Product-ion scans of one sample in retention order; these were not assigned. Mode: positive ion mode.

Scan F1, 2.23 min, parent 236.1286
84.960:267 149.060:54 168.974:104 169.933:156 177.055:376 183.911:208 184.969:182 201.922:248 203.939:176 208.955:92 212.946:187 212.964:720 213.923:999 219.113:119 219.933:94 230.957:233 231.933:186 236.128:799

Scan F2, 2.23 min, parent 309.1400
124.076:43 147.081:47 162.092:44 175.112:40 202.087:44 246.112:58 248.128:56 258.937:184 263.138:59 265.118:68 268.920:204 274.108:41 280.897:58 286.931:999 291.098:68 291.133:194 292.120:157 304.942:47

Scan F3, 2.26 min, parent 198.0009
78.997:33 97.008:142 100.076:21 106.992:420 125.002:959 148.018:24 156.975:64 158.003:502 174.985:999 175.985:64 176.013:320 179.990:36 198.001:360

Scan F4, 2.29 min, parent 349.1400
85.028:81 109.064:82 135.081:82 136.076:81 142.122:78 197.095:84 240.969:81 303.085:104 303.124:83 305.113:119 305.150:94 326.920:134 331.086:136 331.125:161 331.165:130 332.118:150 332.156:121 349.137:999

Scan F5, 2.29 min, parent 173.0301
97.008:26 99.003:122 122.019:582 132.004:186 150.014:999 151.018:46 173.031:24

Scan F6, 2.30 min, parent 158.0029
78.997:82 97.008:394 106.992:410 125.002:999 128.951:67 135.945:35 146.961:52 148.018:23 153.956:28

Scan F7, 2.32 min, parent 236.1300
84.960:392 149.060:139 168.974:132 169.933:100 177.055:391 183.912:279 184.969:201 194.967:102 201.922:205 203.938:120 212.946:245 212.964:834 213.923:999 219.114:205 219.934:97 230.956:292 231.933:193 236.128:968

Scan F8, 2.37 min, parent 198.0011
78.997:31 97.008:134 100.076:29 106.992:445 125.002:999 156.975:54 158.003:489 174.985:904 175.985:58 176.013:331 179.990:40 198.001:301

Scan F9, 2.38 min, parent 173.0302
97.008:26 99.003:107 104.008:23 122.019:599 132.003:186 150.014:999 151.018:41

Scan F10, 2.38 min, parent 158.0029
78.997:93 97.008:408 106.992:412 125.002:999 128.951:69 135.945:33 146.961:53 148.018:24 153.956:27

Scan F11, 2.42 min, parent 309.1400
124.076:52 177.091:41 203.107:58 246.112:45 248.128:55 258.937:155 264.085:43 268.922:176 273.124:56 274.106:45 280.896:46 286.932:999 291.096:132 291.133:195 292.083:102 292.121:138 293.111:50 309.143:750

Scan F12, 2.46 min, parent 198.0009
78.997:37 97.008:139 100.076:26 106.992:433 125.002:999 148.019:23 156.975:59 158.003:515 174.985:833 175.984:50 176.013:336 179.990:29 198.001:288

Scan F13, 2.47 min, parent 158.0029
78.997:84 97.008:405 106.992:410 125.002:999 128.951:65 135.945:32 146.961:50 148.018:24 153.956:27

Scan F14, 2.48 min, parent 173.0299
97.008:22 99.003:113 122.019:590 132.004:194 150.014:999 151.018:45 173.030:20

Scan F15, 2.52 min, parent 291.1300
124.075:55 125.060:45 130.026:37 135.080:40 138.091:45 146.104:41 173.135:42 246.113:59 247.110:59 267.883:70 273.123:82 273.161:46 274.146:53 280.069:39 291.133:999

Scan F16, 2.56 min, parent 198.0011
78.997:39 97.008:136 100.076:22 106.992:428 125.002:999 148.018:22 156.974:52 158.003:496 174.985:793 175.985:47 176.013:322 179.991:27 198.001:287

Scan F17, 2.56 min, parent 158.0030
78.997:82 97.008:379 106.992:401 125.002:999 128.951:64 135.945:34 146.961:49 148.018:23 153.956:27

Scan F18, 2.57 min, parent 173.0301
97.008:23 99.003:103 122.019:576 132.004:171 150.014:999 151.018:51 173.030:21

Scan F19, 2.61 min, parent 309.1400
124.075:65 138.091:128 229.086:53 246.112:118 258.937:143 263.989:67 264.125:76 265.119:53 268.922:187 274.110:55 286.931:999 291.098:62 291.132:300 291.983:210 292.081:128 292.118:317 304.943:132 309.143:817

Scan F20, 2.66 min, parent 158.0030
78.997:85 97.008:398 106.992:416 125.002:999 128.951:66 135.945:32 146.961:48 148.018:24 153.956:26

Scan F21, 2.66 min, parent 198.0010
78.997:37 97.008:135 100.076:23 106.992:428 125.002:999 148.019:21 156.975:49 158.003:495 174.985:655 175.984:47 176.013:318 179.990:25 198.001:232

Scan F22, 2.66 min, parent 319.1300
84.045:46 85.051:49 111.045:50 133.065:57 177.091:90 221.118:57 267.883:65 289.772:64 301.115:75 302.103:98 302.142:109 319.129:999

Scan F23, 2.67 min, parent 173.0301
97.008:28 99.003:108 122.019:539 132.004:190 150.014:999 151.018:44 173.030:21

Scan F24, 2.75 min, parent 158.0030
78.997:80 97.008:392 106.992:405 125.002:999 128.951:65 135.945:31 146.961:49 148.018:25 153.956:25

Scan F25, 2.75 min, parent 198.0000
78.997:33 97.008:140 100.076:23 106.992:400 125.003:999 148.018:22 156.975:37 158.003:497 174.985:632 175.985:45 176.013:341 179.990:23 198.001:214

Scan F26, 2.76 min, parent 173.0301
97.008:29 99.003:118 122.019:600 132.003:192 150.014:999 151.018:38 173.030:20

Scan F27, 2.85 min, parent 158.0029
78.997:81 97.008:397 106.992:409 125.002:999 128.951:61 135.945:31 146.961:48 148.018:25 153.956:24

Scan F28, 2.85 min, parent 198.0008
78.997:33 97.008:138 100.076:21 106.992:437 125.003:999 148.018:21 156.975:34 158.003:472 174.985:608 175.985:36 176.013:317 179.990:21 198.001:209

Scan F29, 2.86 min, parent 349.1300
123.080:65 143.085:75 167.072:68 177.091:62 187.111:86 201.090:65 243.102:100 285.118:93 286.105:69 303.127:85 304.118:91 305.146:102 317.116:72 331.124:228 331.165:300 332.116:249 332.152:219 349.134:999

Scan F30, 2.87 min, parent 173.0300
97.008:27 99.003:109 122.019:578 132.004:180 146.060:27 150.014:999 151.018:43

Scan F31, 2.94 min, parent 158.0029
78.997:87 97.008:401 106.992:411 125.002:999 128.951:61 135.945:31 146.961:46 148.018:24 153.956:24

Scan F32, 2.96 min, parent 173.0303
97.008:29 99.003:116 122.019:597 132.003:193 146.060:23 150.014:999 151.018:49 173.030:23

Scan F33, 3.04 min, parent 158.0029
78.997:84 97.008:401 106.992:414 125.002:999 128.951:58 135.945:30 146.961:48 148.018:25 153.956:21

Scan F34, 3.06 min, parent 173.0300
97.008:26 99.003:116 122.019:593 132.004:194 150.014:999 151.018:43

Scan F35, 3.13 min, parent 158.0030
78.997:80 97.008:385 106.992:403 125.002:999 128.951:59 135.945:31 146.961:47 148.018:24 153.956:23 158.003:20

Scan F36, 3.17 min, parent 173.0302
99.003:111 122.019:600 132.003:191 150.014:999 151.018:47

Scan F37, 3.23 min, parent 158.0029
78.997:82 97.008:395 106.992:398 125.002:999 128.951:58 135.945:29 146.961:44 148.018:23 153.956:25

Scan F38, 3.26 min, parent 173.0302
97.007:26 99.003:122 122.019:573 132.003:199 150.014:999 151.018:47 173.030:23

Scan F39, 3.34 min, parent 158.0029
78.997:86 97.008:402 106.992:406 125.002:999 128.951:55 135.945:27 146.961:46 148.018:26 153.956:24

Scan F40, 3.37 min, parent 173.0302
97.008:21 99.003:121 122.019:583 132.003:175 146.060:50 150.014:999 151.018:44

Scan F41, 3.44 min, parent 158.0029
78.997:86 97.008:391 106.992:407 125.002:999 128.951:57 135.945:28 146.961:42 148.018:25 153.956:24

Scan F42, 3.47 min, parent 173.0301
97.008:25 99.003:115 122.019:582 132.004:186 150.014:999 151.018:39 173.030:24

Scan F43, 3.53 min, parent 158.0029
78.997:86 97.008:394 106.992:405 125.002:999 128.951:57 135.945:28 146.961:41 148.018:24 153.956:23

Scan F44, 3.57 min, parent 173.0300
97.008:25 99.003:117 122.019:616 132.004:177 150.014:999 151.018:42 173.030:24

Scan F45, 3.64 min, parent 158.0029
78.997:81 97.008:405 106.992:405 125.002:999 128.951:55 135.945:26 146.961:44 148.018:26 153.956:24

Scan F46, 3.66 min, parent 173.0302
97.007:25 99.003:120 122.019:608 132.003:183 150.014:999 151.018:54 173.030:27

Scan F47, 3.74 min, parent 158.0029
78.997:84 97.008:401 106.992:390 125.002:999 128.951:54 135.945:29 146.961:40 148.018:25 153.956:21

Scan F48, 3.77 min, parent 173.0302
97.008:29 99.003:101 122.019:583 132.004:192 150.014:999 151.018:44 173.030:22

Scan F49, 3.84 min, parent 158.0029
78.997:83 97.008:405 106.992:409 125.002:999 128.951:53 135.945:28 146.961:42 148.018:24 153.956:22

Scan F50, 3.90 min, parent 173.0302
97.008:22 99.003:107 122.019:601 132.004:207 150.014:999 151.018:40 173.031:24

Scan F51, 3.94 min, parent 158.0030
78.997:77 97.008:398 106.992:395 125.002:999 128.951:50 135.945:24 146.961:38 148.018:25 153.956:20

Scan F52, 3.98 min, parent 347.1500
95.049:90 123.080:93 133.101:100 135.081:91 143.085:118 161.096:86 171.117:86 201.090:104 267.122:87 283.134:110 295.117:109 302.103:85 313.126:237 316.189:86 329.139:135 330.135:119 330.171:129 347.152:999

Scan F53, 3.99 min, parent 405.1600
109.065:58 124.076:48 137.060:62 169.102:52 173.096:66 217.085:46 233.118:50 267.139:51 335.110:62 341.101:88 341.138:57 342.139:66 360.147:90 370.128:56 373.136:48 387.147:64 388.144:80 405.155:999

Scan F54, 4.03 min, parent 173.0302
97.008:26 99.003:109 122.019:578 132.004:178 150.014:999 151.018:46 173.030:21

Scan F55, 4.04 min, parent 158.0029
78.997:86 97.008:417 106.992:414 125.002:999 128.951:51 135.945:26 146.961:40 148.018:26 153.956:22

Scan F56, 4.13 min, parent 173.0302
97.008:29 99.003:121 122.019:622 132.004:206 150.014:999 151.018:42 173.030:24

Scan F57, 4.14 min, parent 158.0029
78.997:83 97.008:412 106.992:412 125.002:999 128.951:47 135.945:27 146.961:44 148.018:25 153.956:21

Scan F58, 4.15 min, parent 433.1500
109.065:133 123.081:85 133.066:94 137.059:87 167.071:84 207.101:83 226.108:125 227.108:116 291.121:98 303.085:95 353.123:101 363.143:114 369.133:96 381.117:119 393.117:84 415.144:145 416.137:122 433.144:999

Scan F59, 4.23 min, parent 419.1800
105.070:80 107.086:75 123.081:94 125.059:95 175.075:75 177.090:76 227.106:115 267.139:81 321.135:100 327.120:79 337.143:92 356.150:79 367.139:115 401.121:113 401.166:108 402.115:77 403.144:80 419.178:999

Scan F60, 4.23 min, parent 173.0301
97.008:23 99.003:100 122.019:602 132.004:191 150.014:999 151.018:42 173.030:20

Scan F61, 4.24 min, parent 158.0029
78.997:85 97.008:407 106.992:405 125.002:999 128.951:46 135.945:23 146.961:39 148.018:26 153.956:21

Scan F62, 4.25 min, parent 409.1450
83.049:226 211.111:244 229.123:273 257.116:202 283.132:233 285.112:146 301.143:143 327.123:230 329.138:288 345.132:272 357.131:247 373.126:308 374.126:250 375.144:387 391.140:362 392.135:307 393.155:367 409.140:999

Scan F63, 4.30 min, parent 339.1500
107.086:585 109.065:574 145.101:561 159.117:623 173.096:590 215.107:669 229.122:639 233.117:581 247.133:556 257.117:734 275.127:999 276.126:678 294.135:809 303.122:684 304.119:543 321.137:843 322.129:995 323.149:628

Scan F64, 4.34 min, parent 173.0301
97.008:26 99.003:117 104.008:20 122.019:609 132.003:195 150.014:999 151.018:45 173.030:27

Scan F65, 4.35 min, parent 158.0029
78.997:75 97.008:382 106.992:382 125.002:999 128.951:49 135.945:27 146.961:37 148.018:26 153.956:21

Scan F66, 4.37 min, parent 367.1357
171.117:256 173.096:246 215.107:323 229.122:269 257.116:236 259.132:284 285.112:256 287.127:248 303.123:349 305.138:275 331.118:243 331.154:273 333.133:338 349.129:434 350.125:240 350.163:362 351.145:296 367.132:999

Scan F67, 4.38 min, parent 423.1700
157.101:371 185.096:360 199.111:359 225.127:780 257.115:623 269.116:355 325.144:378 343.153:781 359.149:611 360.146:364 361.126:620 387.145:679 388.141:563 389.121:630 405.113:385 405.159:999 406.155:877 407.133:814

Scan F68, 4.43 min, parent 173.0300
97.008:29 99.003:112 104.009:20 122.019:603 132.003:188 150.014:999 151.018:46

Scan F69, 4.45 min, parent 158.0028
78.997:92 97.008:401 106.992:407 125.002:999 128.951:51 135.945:25 146.961:39 148.018:29 153.956:20

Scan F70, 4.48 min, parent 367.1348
157.101:287 185.132:278 215.107:327 243.101:282 259.132:270 287.128:331 303.122:398 315.122:319 321.133:278 331.117:367 332.153:324 333.133:415 349.128:463 349.165:281 350.127:341 350.162:385 351.146:482 367.133:999

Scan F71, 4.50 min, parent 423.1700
241.122:610 253.123:358 313.142:373 325.142:410 331.154:644 341.140:764 343.153:816 359.149:365 360.147:412 361.129:752 371.150:658 387.143:897 388.142:710 389.124:939 389.161:797 405.157:867 406.151:999 407.132:407

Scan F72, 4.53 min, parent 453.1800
100.112:816 157.102:891 209.165:835 210.149:758 241.120:411 309.147:489 311.128:408 327.123:439 371.150:404 373.127:970 373.168:685 383.149:391 391.134:490 391.180:435 399.144:402 419.127:722 419.172:999 435.331:939

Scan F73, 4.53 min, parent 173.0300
97.008:27 99.003:106 122.019:599 132.003:196 150.014:999 151.018:43 173.030:27

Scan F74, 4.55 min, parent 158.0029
78.997:76 97.008:398 106.992:396 125.002:999 128.951:47 135.945:25 146.961:38 148.018:27 153.956:20

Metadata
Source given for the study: environmental samples
Mass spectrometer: Q Exactive
Preparation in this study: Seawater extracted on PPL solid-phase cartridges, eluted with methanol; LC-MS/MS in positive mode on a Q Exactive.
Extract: PPL solid-phase extraction
Method: positive mode
Material: seawater dissolved organic matter
Dataset: Marine DOM Hawaii K-Bay Survey
